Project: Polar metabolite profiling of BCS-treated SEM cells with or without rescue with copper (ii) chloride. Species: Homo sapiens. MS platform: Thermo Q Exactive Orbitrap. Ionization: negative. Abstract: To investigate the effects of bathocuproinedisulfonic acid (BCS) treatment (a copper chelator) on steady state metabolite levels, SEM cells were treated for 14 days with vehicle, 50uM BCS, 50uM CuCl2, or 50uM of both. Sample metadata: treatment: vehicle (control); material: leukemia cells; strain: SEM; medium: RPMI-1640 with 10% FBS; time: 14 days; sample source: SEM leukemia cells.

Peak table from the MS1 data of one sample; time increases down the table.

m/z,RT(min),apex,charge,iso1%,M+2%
372.957,6.47,1.3e5,-,-,-
199.098,6.47,1.2e5,-,-,-
154.058,6.49,1.2e6,-,-,-
84.333,6.49,8.6e5,-,-,-
275.027,6.49,2.8e5,-,-,-
154.996,6.49,2.6e5,-,-,-
112.985,6.49,2.2e5,-,-,-
183.012,6.49,1.6e5,-,-,-
275.135,6.49,1.3e5,-,-,-
128.035,6.52,1.1e6,-,-,-
203.083,6.52,8.7e5,-,-,-
148.044,6.52,6.2e5,-,-,-
391.177,6.52,1.9e5,-,-,-
277.944,6.52,1.5e5,-,-,-
137.024,6.52,1.5e5,-,-,-
131.035,6.52,1.5e5,-,-,-
362.813,6.52,1.3e5,-,-,-
80.891,6.52,1.2e5,-,-,-
297.884,6.52,1.0e5,-,-,-
111.009,6.54,7.3e5,-,-,-
135.030,6.54,2.3e5,-,-,-
166.015,6.54,1.9e5,-,-,-
153.991,6.54,1.8e5,-,-,-
161.036,6.54,1.6e5,-,-,-
398.809,6.54,1.5e5,-,-,-
127.004,6.54,1.4e5,-,-,-
171.066,6.54,1.4e5,-,-,-
244.007,6.54,1.3e5,-,-,-
127.076,6.54,1.2e5,-,-,-
87.997,6.54,1.2e5,-,-,-
287.041,6.54,1.2e5,-,-,-
395.180,6.56,3.0e5,-,-,-
338.015,6.57,3.7e5,-,-,-
172.958,6.57,2.0e5,-,-,-
127.040,6.57,1.6e5,-,-,-
157.051,6.57,1.6e5,-,-,-
156.996,6.57,1.2e5,-,-,-
151.994,6.57,1.1e5,-,-,-
143.108,6.59,1.6e6,-,-,-
121.029,6.59,1.6e6,-,-,-
781.955,6.59,3.7e5,-,-,-
275.027,6.59,3.3e5,-,-,-
744.989,6.59,1.4e5,-,-,-
398.805,6.59,1.4e5,-,-,-
262.988,6.61,9.7e4,-,-,-
802.934,6.62,2.8e5,-,-,-
154.047,6.62,1.2e5,-,-,-
574.082,6.64,1.9e5,-,-,-
159.066,6.64,1.2e5,-,-,-
250.145,6.64,1.1e5,-,-,-
207.051,6.64,1.0e5,-,-,-
143.071,6.67,3.6e5,-,-,-
154.003,6.67,2.1e5,-,-,-
274.893,6.67,2.0e5,-,-,-
231.990,6.67,1.9e5,-,-,-
290.013,6.67,1.6e5,-,-,-
153.946,6.67,1.3e5,-,-,-
262.013,6.67,1.1e5,-,-,-
169.016,6.67,1.1e5,-,-,-
100.985,6.67,1.1e5,-,-,-
395.173,6.69,3.0e5,-,-,-
561.989,6.69,2.8e5,-,-,-
509.014,6.69,2.3e5,-,-,-
280.983,6.69,2.2e5,-,-,-
180.993,6.69,2.0e5,-,-,-
169.087,6.69,1.7e5,-,-,-
158.127,6.69,1.7e5,-,-,-
122.033,6.69,1.7e5,-,-,-
139.998,6.69,1.7e5,-,-,-
354.011,6.69,1.3e5,-,-,-
391.183,6.69,1.1e5,-,-,-
370.006,6.69,9.6e4,-,-,-
425.989,6.72,9.7e5,1,19,-
394.992,6.72,7.0e5,-,-,-
700.025,6.72,1.2e5,-,-,-
245.981,6.72,1.2e5,-,-,-
274.897,6.72,1.1e5,-,-,-
344.979,6.74,1.3e5,-,-,-
103.040,6.74,1.2e5,-,-,-
227.005,6.74,9.9e4,-,-,-
353.007,6.77,6.8e5,-,-,-
99.009,6.77,2.2e5,-,-,-
154.004,6.77,1.9e5,-,-,-
356.999,6.77,1.8e5,-,-,-
213.186,6.77,1.7e5,-,-,-
177.092,6.77,1.1e5,-,-,-
744.988,6.77,1.1e5,-,-,-
436.046,6.77,1.1e5,-,-,-
408.982,6.77,1.0e5,-,-,-
275.027,6.79,4.4e5,-,-,-
135.971,6.79,1.7e5,-,-,-
99.007,6.79,1.4e5,-,-,-
170.020,6.79,1.3e5,-,-,-
218.028,6.79,1.3e5,-,-,-
80.780,6.81,8.5e5,-,-,-
154.995,6.81,2.0e5,-,-,-
171.066,6.81,2.0e5,-,-,-
112.985,6.81,1.7e5,-,-,-
159.015,6.81,1.4e5,-,-,-
157.051,6.81,1.3e5,-,-,-
